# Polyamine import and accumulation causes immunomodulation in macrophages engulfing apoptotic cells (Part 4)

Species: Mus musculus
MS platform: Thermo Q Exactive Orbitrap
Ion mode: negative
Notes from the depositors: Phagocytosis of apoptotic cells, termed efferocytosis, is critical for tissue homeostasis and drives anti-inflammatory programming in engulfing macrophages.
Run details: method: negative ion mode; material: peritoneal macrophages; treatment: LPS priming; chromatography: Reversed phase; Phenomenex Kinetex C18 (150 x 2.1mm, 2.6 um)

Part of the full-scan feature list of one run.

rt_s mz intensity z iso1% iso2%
70 112.984 3.7e6 - - -
73 112.984 3.7e6 - - -
73 116.927 2.0e6 - - -
76 112.984 3.3e6 - - -
78 83.024 1.8e6 - - -
78 84.989 6.8e5 - - -
80 103.013 1.3e6 - - -
84 83.024 1.7e6 - - -
86 83.024 1.6e6 - - -
88 112.984 2.6e6 - - -
89 94.979 2.9e5 - - -
89 83.023 1.6e6 - - -
91 83.023 1.7e6 - - -
92 112.984 2.4e6 - - -
92 68.013 4.9e5 - - -
95 116.927 2.0e6 - - -
95 134.893 2.7e5 - - -
96 112.984 2.6e6 - - -
97 74.023 3.8e5 - - -
99 83.023 1.9e6 - - -
99 98.023 4.2e5 - - -
99 146.960 2.6e5 1 2 -
101 112.984 3.5e6 - - -
101 103.013 1.4e6 - - -
101 115.050 3.3e5 1 4 -
101 85.003 2.6e5 - - -
102 83.023 2.2e6 - - -
102 106.040 1.3e6 - - -
102 134.046 2.1e5 - - -
103 68.013 6.3e5 - - -
103 130.991 5.0e5 - - -
103 248.960 2.5e5 1 8 -
103 180.972 2.3e5 - - -
103 150.997 1.8e5 - - -
103 194.988 1.5e5 - - -
103 85.028 1.5e5 - - -
103 127.000 2.3e6 1 3 1
103 141.016 2.3e6 1 4 1
103 86.023 5.7e5 - - -
103 102.955 1.9e5 - - -
